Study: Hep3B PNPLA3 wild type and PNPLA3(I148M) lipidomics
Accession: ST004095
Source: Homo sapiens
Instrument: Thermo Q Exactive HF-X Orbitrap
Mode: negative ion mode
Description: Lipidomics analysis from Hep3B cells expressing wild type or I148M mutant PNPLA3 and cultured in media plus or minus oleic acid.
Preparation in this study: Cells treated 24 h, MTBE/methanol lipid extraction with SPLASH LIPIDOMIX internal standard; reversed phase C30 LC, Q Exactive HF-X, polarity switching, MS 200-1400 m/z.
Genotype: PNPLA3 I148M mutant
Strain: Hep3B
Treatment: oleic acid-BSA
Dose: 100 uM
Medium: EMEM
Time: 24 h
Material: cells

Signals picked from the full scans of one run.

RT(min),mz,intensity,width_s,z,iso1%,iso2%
25.06,245.983,4.5e4,18,-,-,-
25.06,258.917,4.0e4,7,-,-,-
25.06,476.921,3.8e4,6,-,-,-
25.06,576.863,3.7e4,10,-,-,-
25.06,229.090,3.7e4,6,-,-,-
25.06,246.959,3.6e4,5,-,-,-
25.08,288.936,2.7e5,11,1,15,13
25.08,272.959,1.3e5,5,1,25,33
25.08,362.876,9.1e4,8,1,32,-
25.08,492.899,7.3e4,5,-,-,-
25.08,340.946,4.2e4,5,-,-,-
25.08,628.872,3.8e4,7,-,-,-
25.09,274.088,5.1e4,10,-,-,-
25.14,222.878,2.9e5,17,-,-,-
25.14,219.878,1.9e5,16,-,-,-
25.14,508.876,4.5e4,31,1,12,-
25.16,372.901,1.2e5,20,-,-,-
25.16,804.576,1.0e5,11,1,40,16
25.16,830.592,7.9e4,10,1,41,20
25.16,440.889,6.0e4,30,1,14,-
25.17,203.060,2.0e5,18,1,9,-
25.17,217.112,6.2e4,18,1,15,-
25.17,788.546,4.4e4,16,1,59,-
25.17,235.085,4.0e4,18,-,-,-
25.17,258.872,3.9e4,9,-,-,-
25.19,256.874,5.3e4,9,-,-,-
25.21,502.859,5.2e4,20,-,-,-
25.21,236.759,4.5e4,13,-,-,-
25.21,324.882,3.5e4,14,-,-,-
25.23,232.764,1.7e5,13,-,-,-
25.23,234.761,1.3e5,13,-,-,-
25.23,230.766,9.6e4,14,-,-,-
25.23,322.887,7.1e4,16,-,-,-
25.23,210.897,6.7e4,28,-,-,-
25.23,212.895,4.6e4,18,-,-,-
25.23,242.498,3.7e4,71,-,-,-
25.24,230.956,3.9e4,25,-,-,-
25.26,434.872,7.3e4,16,1,12,-
25.26,570.847,5.2e4,20,-,-,-
25.29,256.955,4.7e4,26,-,-,-
25.53,249.978,3.4e5,4,1,6,-
25.53,232.931,2.6e5,4,-,-,-
25.53,299.919,1.9e5,4,-,-,-
25.53,233.930,1.7e5,4,-,-,-
25.53,225.897,1.6e5,4,-,-,-
25.53,207.931,1.5e5,4,-,-,-
25.53,390.871,1.5e5,4,-,-,-
25.53,229.937,1.4e5,4,-,-,-
25.53,229.916,8.1e4,5,-,-,-
25.53,303.913,6.4e4,5,-,-,-
25.53,325.184,4.9e4,4,-,-,-
25.53,805.579,3.6e4,4,-,-,-
